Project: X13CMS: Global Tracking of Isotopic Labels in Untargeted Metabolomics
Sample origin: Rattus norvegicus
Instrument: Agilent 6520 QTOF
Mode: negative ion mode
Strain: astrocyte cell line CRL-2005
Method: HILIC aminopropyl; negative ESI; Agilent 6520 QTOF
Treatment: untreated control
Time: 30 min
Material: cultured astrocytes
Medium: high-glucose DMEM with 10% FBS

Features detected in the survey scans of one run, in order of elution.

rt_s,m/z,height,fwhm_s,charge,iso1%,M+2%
658,323.106,4.1e3,66,-,-,-
659,236.091,5.3e3,51,-,-,-
659,396.097,4.5e3,40,-,-,-
659,145.032,2.9e3,8,-,-,-
660,375.119,6.3e3,69,-,-,-
660,214.056,2.6e3,45,-,-,-
661,349.141,4.4e3,24,-,-,-
661,289.096,2.8e3,69,-,-,-
661,276.078,2.5e3,40,-,-,-
662,147.061,9.9e3,44,-,-,-
663,411.145,1.1e4,75,-,-,-
663,244.032,1.0e4,95,-,-,-
664,288.095,2.9e3,6,-,-,-
665,298.140,2.9e3,30,-,-,-
666,363.100,7.3e3,44,-,-,-
666,380.151,4.3e3,41,-,-,-
667,265.121,4.7e3,61,-,-,-
667,151.047,3.4e3,90,-,-,-
668,370.149,2.9e3,21,-,-,-
669,377.143,7.8e3,46,-,-,-
669,600.183,2.9e3,58,-,-,-
670,419.139,4.6e3,45,-,-,-
670,341.119,2.8e3,25,-,-,-
670,405.130,4.2e3,88,-,-,-
670,460.148,3.9e3,82,-,-,-
670,376.130,3.5e3,36,-,-,-
671,202.109,6.6e3,53,-,-,-
672,101.057,5.9e3,51,-,-,-
672,396.153,3.7e3,16,-,-,-
672,343.149,3.2e3,46,-,-,-
673,644.204,3.6e3,38,-,-,-
674,388.163,1.2e4,56,-,-,-
674,385.146,7.6e3,44,-,-,-
674,300.092,3.8e3,26,-,-,-
675,404.137,5.3e3,44,-,-,-
675,532.133,2.8e3,36,-,-,-
676,284.081,5.2e3,30,-,-,-
676,576.162,2.6e3,25,-,-,-
677,655.221,1.3e4,44,-,-,-
677,416.151,3.4e3,60,-,-,-
678,881.291,5.0e3,38,-,-,-
679,384.146,1.3e4,59,-,-,-
679,320.159,1.2e4,51,-,-,-
679,321.117,8.5e3,22,-,-,-
679,377.054,3.0e3,29,-,-,-
680,177.028,8.5e3,59,-,-,-
680,504.170,3.3e3,39,-,-,-
680,813.241,2.9e3,30,-,-,-
680,791.259,2.6e3,23,-,-,-
681,515.184,8.7e3,45,-,-,-
681,445.128,6.8e3,45,1,34,-
681,306.064,4.5e3,40,-,-,-
681,882.293,2.9e3,38,-,-,-
682,340.118,3.6e3,37,-,-,-
682,159.087,3.3e3,61,-,-,-
683,353.135,4.3e3,56,-,-,-
683,588.175,3.6e3,33,-,-,-
683,671.196,3.4e3,38,-,-,-
683,142.065,2.6e3,47,-,-,-
684,339.119,1.2e4,27,-,-,-
684,343.149,3.5e3,5,-,-,-
684,516.189,2.6e3,40,-,-,-
684,252.108,2.4e3,33,-,-,-
685,362.112,4.2e3,32,-,-,-
685,341.117,3.0e3,4,-,-,-
686,361.103,1.3e4,37,-,-,-
686,587.170,1.1e4,32,-,-,-
686,368.158,4.4e3,56,-,-,-
686,213.069,2.5e3,23,-,-,-
687,415.152,9.9e3,59,-,-,-
687,217.058,5.5e3,54,-,-,-
687,656.224,5.2e3,42,1,29,-
687,157.016,3.0e3,9,-,-,-
688,299.069,1.3e4,58,-,-,-
688,274.073,3.7e3,21,-,-,-
688,265.122,2.8e3,23,-,-,-
689,343.144,3.4e3,46,-,-,-
691,342.146,1.3e4,152,-,-,-
691,310.138,3.6e3,9,-,-,-
692,560.217,2.5e3,57,-,-,-
694,131.077,7.8e3,20,-,-,-
694,202.112,5.0e3,15,-,-,-
694,300.087,4.5e3,47,-,-,-
694,311.099,3.5e3,65,-,-,-
694,321.154,3.4e3,9,-,-,-
695,333.108,7.6e3,19,-,-,-
696,351.153,3.9e3,33,-,-,-
697,346.127,5.5e3,45,-,-,-
697,162.045,2.5e3,48,-,-,-
699,387.203,4.9e3,47,-,-,-
699,274.069,3.7e3,12,-,-,-
700,288.085,2.7e3,36,-,-,-
700,301.151,4.3e3,13,-,-,-
701,202.116,3.7e3,15,-,-,-
703,349.140,2.5e3,26,-,-,-
704,396.097,2.6e3,39,-,-,-
705,225.064,1.2e4,94,-,-,-
705,167.020,4.1e3,34,-,-,-
706,201.123,1.2e4,59,-,-,-
706,244.097,3.3e3,23,-,-,-
